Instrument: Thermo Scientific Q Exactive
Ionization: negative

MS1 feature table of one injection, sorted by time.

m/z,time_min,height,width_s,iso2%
500.322,6.63,5.6e5,71,-
428.320,6.63,4.2e5,63,-
480.658,6.63,2.9e5,66,-
384.484,6.63,6.0e5,111,-
837.008,6.63,3.3e5,46,-
944.013,6.63,2.0e5,42,-
605.663,6.63,1.9e5,31,-
497.660,6.64,5.7e5,69,-
840.004,6.64,3.3e5,65,-
443.325,6.64,1.9e5,14,-
514.661,6.64,1.9e5,24,-
352.989,6.64,3.5e5,114,-
408.655,6.65,2.2e5,22,-
697.996,6.66,1.9e5,36,-
493.485,6.66,1.8e5,43,-
412.982,6.66,2.1e5,48,-
836.676,6.67,3.8e5,56,-
660.663,6.67,2.0e5,12,-
641.664,6.68,2.6e5,24,-
516.659,6.69,4.4e5,40,-
693.336,6.69,3.3e5,70,-
464.321,6.69,2.6e5,23,-
553.991,6.69,2.7e5,21,-
498.325,6.70,7.7e5,79,-
443.991,6.70,3.2e5,26,-
436.488,6.70,6.9e5,89,-
358.981,6.70,6.8e5,107,-
427.654,6.70,4.6e5,58,-
380.489,6.70,2.7e5,93,-
462.324,6.71,2.3e5,14,-
435.490,6.72,5.9e5,102,-
465.985,6.72,3.4e5,96,-
839.005,6.72,2.6e5,51,-
838.673,6.72,3.6e5,71,-
553.326,6.72,3.2e5,58,-
460.993,6.73,9.0e5,119,-
695.999,6.73,4.6e5,69,-
500.988,6.73,4.1e5,38,-
434.491,6.73,3.8e5,82,-
551.994,6.73,3.8e5,68,-
481.324,6.73,3.3e5,18,-
513.996,6.73,3.1e5,74,-
659.998,6.73,2.5e5,9,-
640.998,6.73,2.4e5,17,-
570.993,6.73,2.0e5,14,-
732.000,6.73,1.8e5,24,-
464.987,6.73,1.1e6,117,-
381.488,6.73,6.0e5,105,-
837.341,6.73,4.5e5,75,-
438.485,6.73,3.6e5,87,-
481.989,6.73,3.3e5,42,-
604.997,6.73,1.9e5,20,-
606.329,6.73,1.8e5,20,-
437.487,6.74,5.7e5,89,-
277.479,6.75,2.4e5,87,-
353.988,6.76,6.7e5,107,-
491.488,6.76,4.8e5,89,-
694.002,6.76,4.5e5,70,-
300.985,6.76,2.7e5,72,-
542.494,6.76,2.3e5,43,-
357.982,6.76,9.6e5,111,-
498.991,6.76,8.0e5,78,-
302.982,6.76,4.9e5,81,-
146.967,6.76,4.0e5,107,-
275.481,6.76,3.5e5,89,-
783.672,6.76,3.3e5,52,-
492.487,6.76,3.2e5,88,-
479.992,6.76,2.8e5,36,-
514.994,6.76,2.7e5,94,-
803.337,6.76,2.0e5,7,-
765.339,6.76,1.9e5,7,-
108.920,6.77,1.3e6,114,-
274.483,6.77,2.5e5,68,-
766.671,6.77,2.0e5,48,-
499.657,6.77,7.3e5,78,-
479.326,6.77,2.0e5,12,-
482.654,6.78,2.0e5,11,-
110.917,6.78,4.5e5,104,-
199.970,6.79,8.7e5,124,-
466.984,6.79,3.8e5,113,-
428.986,6.79,3.1e5,68,-
429.651,6.79,2.1e5,17,-
587.330,6.79,1.8e5,19,-
461.991,6.80,7.7e5,104,-
489.491,6.80,6.7e5,94,-
642.330,6.80,2.1e5,5,-
331.480,6.80,1.0e6,113,-
407.990,6.80,1.0e6,105,-
327.486,6.80,9.0e5,119,-
517.990,6.80,6.4e5,89,-
488.493,6.80,5.3e5,107,-
517.324,6.80,3.8e5,63,-
835.343,6.80,2.3e5,3,-
405.993,6.80,2.0e5,81,-
840.670,6.80,1.8e5,9,-
250.977,6.81,1.2e6,125,-
299.986,6.81,8.6e5,120,-
411.984,6.81,7.5e5,90,-
490.490,6.81,6.6e5,105,-
802.671,6.81,2.5e5,36,-
677.001,6.81,2.0e5,12,-
413.981,6.81,1.9e5,67,-
391.653,6.81,1.8e5,10,-
332.479,6.81,4.3e5,112,-
785.670,6.81,2.4e5,13,-
623.997,6.81,2.0e5,6,-
307.974,6.82,1.7e5,92,-
106.923,6.83,1.2e6,112,-
246.983,6.83,1.2e6,119,-
305.977,6.83,6.4e5,117,-
91.967,6.83,7.8e5,110,-
127.944,6.83,7.6e5,96,-
70.965,6.83,1.9e5,31,-
241.031,6.84,2.9e5,11,-
98.949,6.85,2.0e5,47,-
834.529,6.86,4.8e5,8,-
931.518,6.86,2.3e5,5,-
951.545,6.86,2.2e5,4,-
526.295,6.86,2.1e5,4,-
885.551,6.86,2.0e5,6,-
810.530,6.86,7.7e5,7,17
806.499,6.86,5.9e5,6,20
508.341,6.86,4.9e5,5,-
933.534,6.86,2.6e5,5,-
949.530,6.86,2.6e5,4,-
695.467,6.86,2.1e5,7,-
488.247,6.86,2.1e5,4,-
917.544,6.86,1.9e5,5,-
496.248,6.86,1.9e5,3,-
528.286,6.86,1.9e5,4,-
478.295,6.87,6.2e5,4,-
299.223,6.87,4.6e5,6,-
296.617,6.87,2.3e5,5,-
313.239,6.87,2.2e5,4,-
568.267,6.87,2.0e5,6,-
231.078,6.87,1.9e5,5,-
582.378,6.87,1.2e6,6,-
208.065,6.87,1.1e6,11,-
514.285,6.87,9.7e5,4,-
178.051,6.87,8.8e5,6,-
476.279,6.87,6.3e5,5,-
544.318,6.87,3.8e5,4,40
231.992,6.87,3.3e5,7,-
528.309,6.87,3.3e5,4,-
223.038,6.87,3.3e5,9,-
251.069,6.87,2.6e5,7,-
626.348,6.87,2.3e5,6,-
504.310,6.87,2.2e5,4,-
597.306,6.87,2.2e5,3,-
782.499,6.87,2.1e5,7,-
192.067,6.87,2.0e5,7,-
935.549,6.87,1.9e5,4,-
604.319,6.87,1.9e5,5,-
279.064,6.87,1.8e5,7,-
485.093,6.87,1.7e5,3,-
554.347,6.88,1.2e6,6,-
215.093,6.88,1.2e6,10,-
285.208,6.88,1.0e6,7,-
602.346,6.88,6.7e5,6,-
571.289,6.88,4.6e5,5,-
496.269,6.88,4.5e5,6,-
229.108,6.88,3.4e5,18,-
462.287,6.88,3.2e5,6,-
466.294,6.88,2.6e5,5,-
835.535,6.88,2.4e5,7,-
203.093,6.88,2.4e5,18,-
273.098,6.88,2.3e5,8,-
697.358,6.88,2.2e5,4,-
719.466,6.88,2.2e5,7,-
595.289,6.88,2.1e5,4,-
576.287,6.88,1.8e5,3,-
185.046,6.88,1.8e5,16,-
934.538,6.88,1.7e5,4,-
231.088,6.88,7.3e5,11,-
158.082,6.88,6.9e5,14,-
216.981,6.88,4.6e5,9,-
227.093,6.88,3.9e5,16,-
301.202,6.88,3.9e5,7,-
305.161,6.88,3.6e5,5,-
259.082,6.88,3.2e5,7,-
245.103,6.88,3.1e5,9,-
433.236,6.88,2.9e5,5,-
172.098,6.88,2.7e5,8,-
457.236,6.88,2.4e5,4,-
261.098,6.88,2.3e5,12,-
124.991,6.88,2.2e5,9,-
271.119,6.88,2.1e5,8,-
145.014,6.88,1.9e5,20,-
100.004,6.89,5.0e5,7,-
315.218,6.89,3.2e5,6,-
259.119,6.89,3.0e5,7,-
203.056,6.89,2.7e5,16,-
271.192,6.89,2.5e5,14,-
516.288,6.89,2.3e5,4,-
410.201,6.89,2.2e5,4,-
343.213,6.89,2.2e5,6,-
454.285,6.89,2.1e5,4,-
165.033,6.89,1.7e5,7,-
117.019,6.89,1.5e6,60,-
243.088,6.89,3.6e5,11,-
